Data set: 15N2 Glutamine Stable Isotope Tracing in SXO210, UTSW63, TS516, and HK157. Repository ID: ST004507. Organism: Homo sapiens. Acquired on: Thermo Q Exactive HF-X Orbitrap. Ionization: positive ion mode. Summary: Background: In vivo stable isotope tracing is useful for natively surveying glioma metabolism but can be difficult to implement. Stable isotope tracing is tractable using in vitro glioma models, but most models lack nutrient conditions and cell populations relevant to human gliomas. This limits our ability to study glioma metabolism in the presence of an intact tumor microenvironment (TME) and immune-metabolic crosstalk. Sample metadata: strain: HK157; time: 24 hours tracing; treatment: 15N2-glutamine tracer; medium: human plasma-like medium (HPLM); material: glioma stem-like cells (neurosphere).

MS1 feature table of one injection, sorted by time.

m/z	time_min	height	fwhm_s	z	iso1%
98.071	15.21	7.3e4	10	-	-
145.018	15.21	4.4e4	23	-	-
256.120	15.21	3.0e4	17	-	-
103.086	15.21	2.1e4	9	-	-
312.137	15.23	7.6e4	24	-	-
359.062	15.23	3.3e4	12	-	-
269.018	15.23	2.4e4	12	-	-
97.028	15.23	2.0e4	8	-	-
164.092	15.25	1.8e5	25	-	-
285.009	15.25	5.2e4	23	-	-
99.080	15.25	3.4e4	21	-	-
92.774	15.25	2.6e4	23	-	-
73.047	15.26	1.3e5	22	-	-
130.049	15.26	1.3e5	13	-	-
132.083	15.26	8.9e4	23	-	-
221.077	15.26	6.4e4	10	-	-
83.085	15.26	2.4e4	8	-	-
221.092	15.28	1.0e5	10	-	-
208.035	15.28	5.3e4	23	-	-
115.036	15.28	4.7e4	19	-	-
221.093	15.28	4.3e4	10	-	-
370.971	15.28	2.5e4	9	-	-
374.101	15.30	7.5e4	8	-	-
465.146	15.30	7.1e4	9	-	-
295.010	15.30	4.4e4	6	-	-
370.967	15.30	3.9e4	15	-	-
373.114	15.30	2.7e4	6	-	-
162.075	15.30	2.5e4	15	-	-
85.065	15.30	2.3e4	14	-	-
113.059	15.30	2.2e4	8	-	-
237.115	15.32	1.7e5	27	-	-
315.109	15.32	5.2e4	14	-	-
115.076	15.32	2.5e4	16	-	-
221.101	15.34	3.7e4	13	-	-
112.050	15.34	3.5e4	12	-	-
388.126	15.38	1.3e5	31	-	-
206.102	15.38	4.4e4	20	-	-
387.131	15.38	3.6e4	16	-	-
147.112	15.38	3.5e4	9	-	-
127.075	15.38	2.4e4	7	-	-
227.021	15.40	1.9e5	22	-	-
313.130	15.40	1.4e5	27	-	-
224.834	15.40	1.2e5	12	-	-
101.059	15.40	9.7e4	13	-	-
226.045	15.40	7.3e4	16	-	-
268.978	15.40	3.6e4	9	-	-
249.061	15.40	3.4e4	6	-	-
77.603	15.40	2.5e4	12	-	-
95.085	15.42	2.6e5	20	-	-
227.039	15.42	2.3e5	10	-	-
121.101	15.42	1.6e5	21	-	-
225.059	15.42	1.4e5	10	-	-
209.028	15.42	1.3e5	20	-	-
388.149	15.42	1.0e5	12	-	-
133.085	15.42	1.0e5	12	-	-
187.029	15.42	8.2e4	15	-	-
266.998	15.42	8.0e4	9	-	-
150.112	15.42	7.9e4	12	-	-
300.060	15.42	7.3e4	17	-	-
145.122	15.42	7.2e4	9	-	-
211.008	15.42	7.1e4	10	-	-
466.139	15.42	6.9e4	13	-	-
342.016	15.42	6.5e4	9	-	-
449.112	15.42	6.5e4	21	-	-
343.014	15.42	6.3e4	15	-	-
298.102	15.42	6.2e4	10	-	-
115.075	15.42	6.0e4	17	-	-
224.066	15.42	5.8e4	12	-	-
300.859	15.42	5.5e4	20	-	-
250.055	15.42	5.3e4	12	-	-
298.081	15.42	5.2e4	16	-	-
135.116	15.42	4.8e4	12	-	-
103.086	15.42	4.6e4	10	-	-
191.038	15.42	3.8e4	16	-	-
77.570	15.42	2.9e4	12	-	-
88.021	15.42	2.5e4	7	-	-
147.065	15.44	2.6e5	18	-	-
198.096	15.44	1.9e5	18	-	-
73.065	15.44	1.8e5	22	-	-
312.132	15.44	1.7e5	25	-	-
318.937	15.44	1.3e5	9	-	-
116.070	15.44	1.1e5	7	-	-
405.175	15.44	1.1e5	17	-	-
329.159	15.44	1.1e5	15	-	-
90.073	15.44	9.5e4	25	-	-
298.098	15.44	8.4e4	20	-	-
83.049	15.44	8.1e4	20	-	-
170.096	15.44	7.5e4	13	-	-
155.990	15.44	7.0e4	14	-	-
73.065	15.44	6.7e4	14	-	-
198.984	15.44	6.7e4	16	-	-
210.990	15.44	6.6e4	10	-	-
90.037	15.44	6.5e4	12	-	-
187.126	15.44	6.3e4	9	-	-
406.172	15.44	5.6e4	24	-	-
189.091	15.44	5.3e4	12	-	-
276.907	15.44	4.8e4	10	-	-
114.066	15.44	4.1e4	14	-	-
299.096	15.44	4.0e4	13	-	-
100.039	15.44	4.0e4	10	-	-
129.090	15.44	3.8e4	9	-	-
171.137	15.44	3.8e4	14	-	-
216.011	15.44	3.7e4	12	-	-
80.312	15.44	3.6e4	7	-	-
97.028	15.44	3.2e4	7	-	-
89.482	15.44	2.9e4	12	-	-
91.057	15.44	2.8e4	9	-	-
208.031	15.46	2.4e5	15	-	-
130.049	15.46	2.3e5	13	-	-
205.028	15.46	2.1e5	20	-	-
283.047	15.46	1.8e5	9	-	-
249.058	15.46	1.3e5	8	-	-
131.081	15.46	1.1e5	10	-	-
85.028	15.46	9.1e4	12	-	-
358.065	15.46	8.5e4	18	-	-
93.070	15.46	8.2e4	21	-	-
317.933	15.46	8.0e4	9	-	-
94.929	15.46	7.3e4	7	-	-
240.011	15.46	6.8e4	9	-	-
210.010	15.46	6.6e4	17	-	-
180.974	15.46	6.3e4	6	-	-
166.107	15.46	6.2e4	7	-	-
199.180	15.46	6.2e4	13	-	-
350.884	15.46	6.1e4	9	-	-
130.086	15.46	5.7e4	8	-	-
74.096	15.46	5.5e4	15	-	-
389.127	15.46	5.2e4	10	-	-
220.029	15.46	5.1e4	12	-	-
299.078	15.46	4.4e4	12	-	-
301.057	15.46	4.2e4	23	-	-
124.024	15.46	3.2e4	13	-	-
77.626	15.46	2.9e4	16	-	-
282.049	15.48	2.0e5	15	-	-
224.837	15.48	1.6e5	12	-	-
136.021	15.48	1.4e5	9	-	-
465.142	15.48	1.3e5	12	-	-
144.927	15.48	1.2e5	9	-	-
138.135	15.48	1.0e5	22	-	-
83.060	15.48	7.3e4	14	-	-
150.044	15.48	7.3e4	13	-	-
86.060	15.48	7.2e4	13	-	-
157.122	15.48	5.9e4	15	-	-
295.008	15.48	4.5e4	15	-	-
144.065	15.48	4.5e4	12	-	-
163.029	15.48	4.2e4	18	-	-
258.951	15.48	3.7e4	8	-	-
221.066	15.48	3.6e4	27	-	-
111.044	15.48	3.3e4	8	-	-
370.967	15.48	3.2e4	5	-	-
221.022	15.50	1.1e5	8	-	-
136.061	15.50	1.1e5	16	-	-
221.089	15.50	1.1e5	23	-	-
213.098	15.50	1.1e5	8	-	-
330.157	15.50	9.4e4	25	-	-
314.112	15.50	8.9e4	13	-	-
262.110	15.50	7.5e4	13	-	-
160.901	15.50	7.1e4	8	-	-
114.055	15.50	6.0e4	10	-	-
127.111	15.50	5.4e4	21	-	-
197.016	15.50	4.8e4	14	-	-
124.039	15.50	4.3e4	16	-	-
156.974	15.50	3.7e4	10	-	-
77.580	15.50	3.3e4	19	-	-
98.060	15.50	3.2e4	10	-	-
215.015	15.50	3.1e4	8	-	-
77.637	15.50	3.0e4	21	-	-
73.774	15.50	2.7e4	24	-	-
161.096	15.50	2.5e4	23	-	-
198.000	15.51	2.3e5	9	-	-
224.062	15.51	1.8e5	15	-	-
74.060	15.51	1.8e5	12	-	-
204.055	15.51	1.6e5	8	-	-
104.070	15.51	1.6e5	7	-	-
313.142	15.51	1.6e5	7	-	-
293.933	15.51	1.5e5	8	-	-
352.920	15.51	1.5e5	8	-	-
452.879	15.51	1.4e5	7	-	-
210.079	15.51	1.2e5	9	-	-
79.054	15.51	9.6e4	17	-	-
93.021	15.51	9.4e4	8	-	-
298.943	15.51	8.2e4	6	-	-
214.090	15.51	8.0e4	5	-	-
404.183	15.51	7.1e4	10	-	-
75.055	15.51	7.0e4	9	-	-
102.997	15.51	6.8e4	10	-	-
99.055	15.51	6.8e4	7	-	-
90.055	15.51	6.7e4	12	-	-
95.060	15.51	5.7e4	15	-	-
300.861	15.51	4.4e4	8	-	-
158.012	15.51	3.3e4	8	-	-
